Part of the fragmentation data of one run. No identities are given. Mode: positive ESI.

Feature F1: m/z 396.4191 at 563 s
<masses>83.046 83.077 97.064 98.063 109.065 111.077 152.110 172.154 172.167 173.032 173.171 193.189 200.203 202.167 214.265 217.155 226.165 227.180 228.232 256.262 259.093 271.201 272.126 357.144 374.188 377.175 378.255 380.331 394.401 396.420</masses>
<heights>3 4 8 4 7 5 3 3 5 3 3 4 3 3 7 2 3 4 9 6 3 4 5 3 6 4 3 3 4 100</heights>

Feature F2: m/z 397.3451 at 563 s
<masses>83.082 97.061 109.066 121.099 125.137 145.099 147.112 163.150 171.111 172.166 173.095 185.128 201.121 228.233 232.907 256.169 257.268 258.103 270.228 271.118 349.206 377.177 394.067 395.221 397.348</masses>
<heights>4 7 7 2 15 2 4 3 4 2 4 2 3 3 2 5 2 3 2 3 3 3 2 3 100</heights>

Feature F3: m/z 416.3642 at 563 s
<masses>97.092 110.104 121.063 122.070 123.076 131.079 135.081 137.059 150.062 151.074 152.082 153.085 163.109 164.078 164.197 165.072 173.090 177.089 187.105 189.123 191.110 205.123 221.226 233.148 317.244 318.209 321.254 330.186 332.971 341.284 414.212 414.261 414.301 414.348 414.393 416.367</masses>
<heights>2 2 2 4 3 3 2 2 13 100 5 2 2 5 3 2 2 9 2 4 12 6 2 2 2 2 2 3 2 2 2 3 3 2 7 90</heights>

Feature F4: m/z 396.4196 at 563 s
<masses>83.088 97.061 98.068 109.098 110.067 116.106 121.103 147.115 186.221 195.119 200.194 228.228 229.230 238.907 239.162 256.263 273.222 379.338 396.420</masses>
<heights>3 3 3 5 4 3 5 2 3 3 6 3 3 5 4 3 2 2 100</heights>

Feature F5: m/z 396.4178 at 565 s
<masses>88.075 97.071 123.085 133.083 155.057 157.140 161.095 163.146 172.169 201.154 227.126 273.254 282.139 284.301 312.328 377.317 379.332 391.831 394.210 396.423</masses>
<heights>6 6 7 3 3 5 5 3 5 3 4 3 3 4 4 3 3 5 3 100</heights>

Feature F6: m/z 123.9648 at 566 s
<masses>110.939 123.963</masses>
<heights>3 100</heights>

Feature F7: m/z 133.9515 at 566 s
<masses>122.966 123.963 125.939</masses>
<heights>5 100 7</heights>

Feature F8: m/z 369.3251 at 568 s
<masses>89.058 145.098 149.134 168.163 173.103 174.102 183.183 184.189 187.121 187.147 188.131 207.204 213.137 264.185 279.251 349.347 353.204 354.297 367.337 369.326</masses>
<heights>5 5 3 4 4 3 6 6 36 4 3 3 5 6 3 4 4 7 9 100</heights>

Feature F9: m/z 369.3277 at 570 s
<masses>95.082 162.137 172.099 177.120 183.183 186.117 187.120 188.123 197.131 200.135 211.154 213.140 297.800 314.336 336.322 350.299 354.302 355.061 369.326</masses>
<heights>6 6 4 7 6 4 42 4 4 9 8 7 7 5 4 4 6 5 100</heights>

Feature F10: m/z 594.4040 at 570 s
<masses>109.096 113.133 115.075 147.119 175.129 198.907 224.115 227.199 240.252 275.212 283.258 284.264 294.274 299.268 309.329 310.264 310.309 311.307 323.711 327.337 329.171 367.239 370.243 373.760 417.371 430.250 474.434 562.348 570.422 574.519 574.587 591.405 592.424 594.404</masses>
<heights>7 5 6 6 6 5 9 11 7 5 16 5 5 5 7 8 10 4 8 8 5 5 6 5 4 5 5 4 5 4 4 5 11 100</heights>

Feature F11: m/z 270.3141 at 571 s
<masses>85.101 148.089 200.008 233.149 270.315</masses>
<heights>7 10 10 8 100</heights>

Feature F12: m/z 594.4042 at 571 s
<masses>125.133 191.178 213.054 215.146 219.203 227.199 233.177 255.224 256.234 276.728 277.265 283.257 299.261 300.262 310.286 310.317 311.185 312.322 325.268 327.330 330.280 383.226 416.420 492.480 530.566 565.367 583.396 591.369 591.461 591.500 591.921 592.425 592.489 594.405</masses>
<heights>3 4 3 7 5 8 5 4 4 4 6 7 3 3 8 9 4 5 4 4 4 4 6 3 8 3 4 9 5 4 4 10 7 100</heights>

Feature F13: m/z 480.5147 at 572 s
<masses>98.981 102.096 127.127 158.155 181.160 217.194 241.121 256.263 257.267 284.290 311.134 311.232 312.142 435.366 465.341 478.209 478.301 478.498 480.515</masses>
<heights>13 8 5 5 6 4 4 8 4 4 12 5 5 5 5 4 4 5 100</heights>

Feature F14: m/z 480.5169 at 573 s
<masses>87.041 98.982 130.122 132.096 174.123 214.248 228.228 245.192 256.221 257.264 280.070 282.246 301.778 311.295 435.363 439.346 478.406 480.515</masses>
<heights>4 15 6 3 4 4 7 3 6 4 2 4 2 3 6 4 4 100</heights>

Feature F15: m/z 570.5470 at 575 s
<masses>87.046 123.117 164.158 201.134 251.173 254.281 266.281 267.286 268.267 272.191 283.267 284.299 285.300 285.348 302.303 312.270 417.245 436.357 488.339 516.510 527.304 534.526 535.522 551.441 552.455 552.535 553.540 554.539 554.574 567.456 567.582 568.062 568.381 568.532 568.572 570.546</masses>
<heights>1 2 1 2 1 4 10 4 6 3 2 20 5 1 4 3 2 1 2 2 2 10 3 1 2 39 13 3 2 2 1 1 2 2 3 100</heights>

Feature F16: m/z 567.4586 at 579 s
<masses>81.074 86.059 87.040 121.105 142.084 161.137 170.104 235.203 253.207 265.250 266.282 268.254 268.300 269.015 280.257 280.294 282.275 283.268 284.295 298.308 299.308 302.314 307.207 309.299 309.321 310.311 326.300 359.290 534.522 535.549 552.535 553.530 565.377 565.449 565.563 567.458</masses>
<heights>11 11 9 9 10 12 9 10 11 17 51 20 10 11 16 12 20 17 79 27 15 10 14 10 9 28 11 10 29 9 100 25 11 11 32 81</heights>

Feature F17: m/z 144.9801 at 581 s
<masses>121.965 122.967 123.963 131.960 133.959 144.981</masses>
<heights>100 2 2 34 1 38</heights>

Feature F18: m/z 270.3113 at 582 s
<masses>85.101 214.140 227.254 270.313</masses>
<heights>6 5 9 100</heights>

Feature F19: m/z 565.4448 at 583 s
<masses>76.036 112.102 120.091 137.126 139.108 157.122 167.087 227.195 251.230 254.982 264.264 281.295 282.281 283.285 284.297 300.290 307.291 310.311 311.295 326.267 327.330 344.280 366.309 395.284 395.384 402.215 475.471 545.474 546.508 556.364 562.338 563.278 563.332 563.359 563.481 565.444</masses>
<heights>5 5 2 3 2 3 2 5 4 2 2 5 14 4 3 2 2 13 4 6 3 5 2 3 2 2 3 2 2 3 10 3 6 7 2 100</heights>

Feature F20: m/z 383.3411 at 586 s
<masses>83.082 87.040 89.013 109.068 130.062 145.087 146.097 160.096 161.105 163.106 171.086 172.096 173.105 174.113 185.109 186.115 187.122 188.122 199.121 200.129 201.125 213.140 229.173 241.974 254.248 317.350 321.205 338.331 339.328 368.317 381.181 381.321 383.342</masses>
<heights>1 1 1 2 1 1 1 1 1 1 1 4 1 1 2 13 40 5 3 7 1 2 1 1 2 1 1 2 1 2 1 2 100</heights>

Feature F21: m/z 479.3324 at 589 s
<masses>98.981 115.959 124.938 135.116 197.184 229.223 431.342 476.422 477.315 477.412 479.330</masses>
<heights>45 7 14 4 5 5 4 5 6 5 100</heights>

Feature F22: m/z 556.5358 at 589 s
<masses>85.095 87.040 143.078 169.100 177.103 191.085 203.122 233.128 254.250 254.290 265.950 267.297 278.223 281.238 283.262 434.257 467.300 468.351 477.280 491.397 497.442 499.374 515.331 519.251 519.274 537.507 538.518 553.285 553.434 553.495 554.356 554.409 554.448 554.538 556.530</masses>
<heights>37 34 45 24 39 40 40 28 25 24 66 63 42 48 28 30 31 27 39 24 27 27 37 24 42 25 96 61 100 42 49 67 28 33 52</heights>

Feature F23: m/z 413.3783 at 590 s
<masses>76.038 81.067 83.048 83.085 97.052 98.065 109.068 110.066 119.085 129.056 138.138 149.094 152.116 163.107 163.151 171.116 177.085 189.126 205.163 231.210 233.221 255.213 273.219 303.301 315.267 327.163 364.179 395.372 395.406 410.359 410.465 411.160 411.201 411.257 411.317 413.379</masses>
<heights>2 3 3 2 3 5 3 3 4 3 3 3 4 2 3 2 2 3 2 3 3 3 2 4 2 5 2 2 4 3 2 2 5 3 3 100</heights>

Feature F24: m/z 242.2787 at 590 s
<masses>85.082 85.099 144.979 173.127 226.108</masses>
<heights>21 100 18 16 14</heights>

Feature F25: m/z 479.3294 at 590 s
<masses>87.042 98.982 107.087 151.095 233.221 244.230 247.241 267.174 283.244 322.313 375.096 420.226 431.305 439.281 477.280 477.383 477.459 479.326</masses>
<heights>9 57 5 7 6 6 9 11 8 5 11 7 7 6 13 6 5 100</heights>

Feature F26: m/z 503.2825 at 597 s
<masses>139.071 167.069 214.057 245.085 246.101 256.158 291.231 345.262 361.142 365.229 385.310 399.227 432.350 437.180 437.233 455.389 457.276 458.278 495.320 500.393 501.306 501.335 501.388 503.283</masses>
<heights>4 4 6 4 6 4 6 3 5 3 3 11 4 3 6 4 6 8 3 4 6 8 7 100</heights>

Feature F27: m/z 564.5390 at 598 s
<masses>105.066 139.148 145.105 155.089 168.078 171.123 252.267 262.254 263.822 264.269 265.270 282.275 283.280 284.090 309.334 310.305 311.306 375.154 387.232 412.290 416.230 457.278 473.251 479.312 515.307 516.517 519.979 529.524 544.465 546.520 546.790 547.410 547.516 561.324 561.800 562.329</masses>
<heights>6 10 7 8 10 8 7 15 9 90 18 18 11 8 7 27 7 9 9 6 7 10 6 9 9 12 11 8 8 49 6 10 20 100 9 50</heights>

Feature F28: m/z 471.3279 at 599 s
<masses>121.100 149.128 165.123 170.086 187.033 413.281 433.017 468.425 469.326 471.328</masses>
<heights>8 6 7 8 4 4 6 8 8 100</heights>

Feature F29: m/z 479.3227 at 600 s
<masses>98.983 124.935 163.152 165.156 267.177 283.179 309.204 311.130 312.124 409.021 435.379 436.984 477.249 477.298 477.401 479.323</masses>
<heights>15 6 8 7 11 6 6 10 4 5 8 5 5 11 4 100</heights>

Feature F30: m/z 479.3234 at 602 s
<masses>95.086 98.982 124.934 153.128 165.087 165.167 255.277 259.233 262.328 277.201 280.339 311.134 311.294 345.193 351.169 435.357 436.432 476.288 476.316 477.247 477.293 477.343 477.416 479.325</masses>
<heights>4 38 4 5 6 3 6 5 6 6 3 14 4 5 3 7 6 4 4 5 4 9 4 100</heights>

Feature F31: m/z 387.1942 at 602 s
<masses>107.010 110.071 126.101 140.983 240.122 271.116 283.151 299.121 327.205 341.193 367.338 385.260 385.464 387.198</masses>
<heights>8 10 6 4 8 6 5 10 6 20 4 32 5 100</heights>

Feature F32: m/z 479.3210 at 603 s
<masses>80.945 98.982 151.127 167.078 190.088 241.085 294.231 311.134 311.178 409.340 411.365 435.355 462.282 476.201 477.309 479.320</masses>
<heights>5 39 6 11 9 8 6 9 5 8 9 6 7 5 18 100</heights>

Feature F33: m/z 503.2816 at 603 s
<masses>107.078 109.102 133.099 217.184 238.132 360.241 371.344 380.225 419.202 437.195 442.715 457.273 458.279 496.818 501.334 501.390 501.501 503.282</masses>
<heights>8 6 5 7 5 7 4 6 5 20 6 22 7 5 25 9 9 100</heights>

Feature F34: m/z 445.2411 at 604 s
<masses>150.058 150.094 165.088 193.088 207.095 243.935 299.159 311.690 327.179 353.218 399.234 429.462 439.311 443.210 443.252 443.329 445.242</masses>
<heights>5 10 8 7 6 6 5 10 7 7 21 12 6 7 10 51 100</heights>

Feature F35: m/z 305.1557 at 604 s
<masses>113.062 162.998 237.179 271.755 303.079 303.145 303.302 305.154</masses>
<heights>11 13 10 12 12 22 6 100</heights>

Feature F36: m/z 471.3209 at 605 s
<masses>93.070 147.123 356.290 429.276 468.379 468.411 468.466 469.432 469.495 471.325</masses>
<heights>7 9 5 4 5 5 5 8 6 100</heights>

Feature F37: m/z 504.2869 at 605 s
<masses>197.169 224.154 363.223 368.968 432.974 434.024 437.000 457.238 457.276 458.288 489.396 500.380 501.349 502.265 504.286</masses>
<heights>21 20 10 12 16 11 17 11 33 20 14 12 25 11 100</heights>

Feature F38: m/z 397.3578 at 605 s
<masses>109.099 135.068 158.960 164.149 185.107 186.114 187.063 187.123 188.122 190.897 226.935 230.252 295.174 327.099 338.337 382.331 397.358</masses>
<heights>5 5 6 6 5 5 7 23 10 4 8 4 6 4 5 6 100</heights>

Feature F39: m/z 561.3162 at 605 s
<masses>150.923 171.135 182.885 225.150 238.213 264.258 282.278 294.091 341.209 393.214 420.109 422.205 457.270 473.274 514.370 514.395 515.318 520.284 521.269 543.477 558.459 558.502 558.963 559.064 559.296 559.382 559.521</masses>
<heights>9 5 6 7 6 6 5 5 5 5 6 5 7 6 6 8 11 7 13 4 15 6 5 6 8 100 31</heights>

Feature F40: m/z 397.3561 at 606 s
<masses>158.965 162.130 185.107 187.123 199.120 213.139 228.155 239.116 295.182 328.977 329.186 331.074 353.238 356.988 378.340 382.329 395.186 395.221 397.359</masses>
<heights>5 5 4 46 5 5 5 5 5 6 5 6 5 4 4 15 4 8 100</heights>

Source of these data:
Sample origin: Homo sapiens
MS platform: maXis
Study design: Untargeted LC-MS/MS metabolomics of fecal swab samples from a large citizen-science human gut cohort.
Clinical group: unhealthy (not otherwise specified)
Material: feces
Extract: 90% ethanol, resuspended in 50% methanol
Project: AmericanGut3K dataset
